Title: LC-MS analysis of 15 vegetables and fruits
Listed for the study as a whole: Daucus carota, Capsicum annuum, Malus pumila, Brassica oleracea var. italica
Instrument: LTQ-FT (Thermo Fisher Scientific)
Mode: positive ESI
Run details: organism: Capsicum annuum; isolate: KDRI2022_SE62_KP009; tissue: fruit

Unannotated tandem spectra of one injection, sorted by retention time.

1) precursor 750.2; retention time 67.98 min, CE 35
732.0 999
596.5 741
709.5 661
521.3 476
704.4 464
729.0 427
714.5 405
673.4 399
721.5 377
277.1 336
295.1 330
449.0 292
497.3 263
706.2 207
656.4 197
328.0 197
367.2 197
565.3 195
393.5 194
469.2 187
526.1 187
713.0 178

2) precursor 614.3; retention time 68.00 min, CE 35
596.1 999
597.1 587
582.4 448
567.6 376
258.3 260
585.2 235
574.2 232
605.9 232
309.9 211
447.1 206
418.6 200
552.4 197
319.1 197
368.9 192
605.1 190
509.7 188
312.1 187
460.5 155
456.8 140
524.1 139
569.1 130
185.2 120

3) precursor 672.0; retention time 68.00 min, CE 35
566.8 999
653.3 794
655.4 591
567.4 517
627.1 397
369.2 342
309.0 333
288.0 283
492.4 276
221.2 270
473.4 242
573.5 236
463.2 234
503.3 215
395.1 215
663.3 205
571.2 196
462.1 192
491.7 192
650.6 192
531.0 177
281.0 175

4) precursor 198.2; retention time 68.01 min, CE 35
82.8 999
96.9 971
107.0 685
94.9 676
68.9 542
121.0 503
92.9 490
80.9 455
180.0 389
110.9 372
114.0 293
99.9 291
78.9 282
128.0 276
66.9 197
124.9 182
71.9 181
156.1 164
85.9 160
152.0 159
170.0 156
181.0 131

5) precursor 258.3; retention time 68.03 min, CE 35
240.2 999
230.1 31
212.1 21

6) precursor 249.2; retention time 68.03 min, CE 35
172.9 999
114.8 349
231.0 306
116.9 135
174.9 68
203.0 46
101.0 38
193.1 33
240.1 30
189.0 30
191.1 30
206.9 29
221.2 25
173.9 21

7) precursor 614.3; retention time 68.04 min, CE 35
596.6 999
578.3 912
524.4 906
595.9 862
597.2 627
574.2 585
353.4 546
355.1 521
418.3 504
354.3 494
507.5 492
484.4 451
341.4 415
407.5 359
393.5 357
552.5 330
594.5 327
561.8 319
236.1 300
182.1 295
237.1 288
478.2 261

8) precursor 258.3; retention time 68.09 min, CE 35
240.2 999
230.2 25

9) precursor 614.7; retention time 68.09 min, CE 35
597.2 999
596.5 844
570.4 702
579.2 565
561.3 502
568.3 411
453.2 398
482.3 384
380.3 384
258.4 383
442.4 376
434.2 363
456.0 319
468.2 294
328.1 278
433.2 255
319.3 240
469.4 231
587.9 214
494.0 165
237.2 165
516.4 158

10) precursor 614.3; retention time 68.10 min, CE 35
596.5 999
584.3 412
536.6 382
251.8 338
578.1 300
309.1 291
434.2 283
373.4 258
486.5 229
334.2 228
414.4 217
552.8 208
349.5 204
595.5 199
305.5 194
428.2 193
455.2 192
306.4 162
403.7 160
294.4 143
281.1 141
567.7 134

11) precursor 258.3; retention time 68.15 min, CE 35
240.2 999

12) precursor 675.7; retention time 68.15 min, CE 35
657.3 999
658.2 613
403.3 535
545.1 343
630.4 268
571.4 244
639.6 231
598.4 226
495.2 221
631.2 214
382.0 208
601.5 201
618.0 198
546.6 196
587.2 175
643.0 169
478.4 162
527.3 162
479.3 151
408.9 141
578.9 140
405.0 138

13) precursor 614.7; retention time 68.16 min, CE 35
597.2 999
596.0 273
572.7 203
569.4 200
507.3 188
578.7 182
570.5 170
441.1 156
614.5 148
547.1 147
556.3 145
181.1 144
213.3 130
342.1 129
269.1 129
512.5 128
469.4 126
384.1 125
328.4 122
526.3 104
408.0 103
542.3 102

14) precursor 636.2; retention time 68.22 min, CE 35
455.1 999
355.0 485
309.2 173
618.3 160
238.1 142
427.0 136
417.3 116
265.8 77
337.1 67
617.6 65
282.2 64
281.1 60
590.7 54
339.2 49
329.4 45
457.1 36
319.2 35
563.4 32
509.7 31
293.3 31
562.4 28
516.2 27

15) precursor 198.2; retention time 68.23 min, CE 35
97.0 999
82.9 992
95.0 591
121.0 537
180.1 527
92.9 483
107.0 479
80.8 474
99.8 473
68.8 466
111.0 421
114.0 316
71.9 245
124.9 244
128.1 239
66.8 198
85.9 196
109.0 153
78.9 140
142.1 135
163.0 135
156.1 133

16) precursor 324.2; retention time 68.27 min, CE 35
268.1 999
212.0 32

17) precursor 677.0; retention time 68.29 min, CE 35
658.3 999
659.4 638
645.1 528
586.8 520
209.1 502
425.0 419
641.2 400
612.1 388
630.1 340
586.0 323
585.4 320
263.4 300
647.8 298
232.1 289
453.4 287
590.2 282
627.4 280
397.1 277
439.0 258
477.5 244
532.3 221
463.9 217

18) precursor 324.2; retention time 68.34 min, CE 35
268.1 999
212.1 33

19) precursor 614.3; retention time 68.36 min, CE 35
596.1 999
415.1 990
556.1 896
605.7 846
485.6 689
410.9 642
582.3 598
543.6 523
434.0 449
271.3 367
350.3 362
316.5 327
308.9 314
572.8 304
557.5 292
383.4 274
568.4 274
268.8 273
586.4 267
479.3 259
585.1 250
478.1 249

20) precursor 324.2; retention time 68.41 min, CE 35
268.1 999
212.1 31

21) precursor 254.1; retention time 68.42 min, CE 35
236.0 999
206.0 702
218.0 258
145.9 55
208.1 39
176.0 36
188.0 28
226.1 21

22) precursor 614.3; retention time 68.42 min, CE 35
596.1 999
597.3 386
568.3 299
367.1 217
282.1 216
540.3 197
459.5 190
533.2 179
455.3 175
225.8 143
578.4 138
524.3 131
415.4 127
554.4 122
474.0 119
284.2 109
261.1 91
406.6 90
338.4 90
414.3 86
306.4 82
553.3 79

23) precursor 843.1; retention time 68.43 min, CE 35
824.0 999
680.5 948
652.7 804
825.1 802
794.0 795
748.5 786
581.6 561
798.3 452
642.2 403
751.5 348
806.3 284
683.2 279
687.4 245
643.3 234
783.4 224
782.0 214
587.9 214
665.0 193
706.1 191
576.5 140
764.9 130
500.3 119

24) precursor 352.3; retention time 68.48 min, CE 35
184.0 999
166.0 323
214.2 123
334.3 105
182.0 23

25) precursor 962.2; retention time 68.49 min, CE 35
943.6 999
879.4 910
613.3 700
895.8 671
831.3 485
634.1 465
772.2 461
899.5 354
680.6 237
799.5 203
915.3 191
822.6 181
487.1 177
533.3 168
925.8 147
499.5 125

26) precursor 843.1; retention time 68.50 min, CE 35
824.3 999
811.5 676
825.1 629
623.2 593
767.9 545
621.4 538
798.6 493
819.1 440
505.3 433
282.3 411
800.9 337
594.3 314
794.6 314
731.5 302
741.5 266
680.4 215
624.4 203
697.3 195
627.1 185
810.6 185
666.3 176
532.1 175

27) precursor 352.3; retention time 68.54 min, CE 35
184.0 999
166.0 268
214.3 117
334.3 89
182.0 37
256.2 25

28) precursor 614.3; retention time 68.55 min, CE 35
559.8 999
555.5 695
484.2 671
596.4 586
434.2 539
455.1 523
595.3 490
324.5 463
578.1 462
473.4 461
306.5 438
551.3 406
567.9 404
439.6 336
375.1 326
231.4 323
290.3 297
416.4 297
392.2 283
585.5 275
411.2 267
519.3 260

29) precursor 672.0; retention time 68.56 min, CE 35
567.2 999
654.4 205
612.9 101
655.3 100
318.0 97
281.0 83
492.6 79
611.5 69
491.1 65
575.4 63
581.5 61
632.3 58
457.2 57
512.4 55
627.2 48
375.3 44
594.2 43
591.5 39
648.8 38
455.1 34
337.1 34
525.1 33

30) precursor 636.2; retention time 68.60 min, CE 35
455.1 999
355.1 528
427.1 251
309.4 201
618.0 165
417.3 129
282.2 120
266.1 113
339.3 78
265.4 59
329.0 52
457.3 50
308.7 49
182.1 45
238.0 42
293.2 41
399.0 29
608.1 27
474.4 22
600.4 20
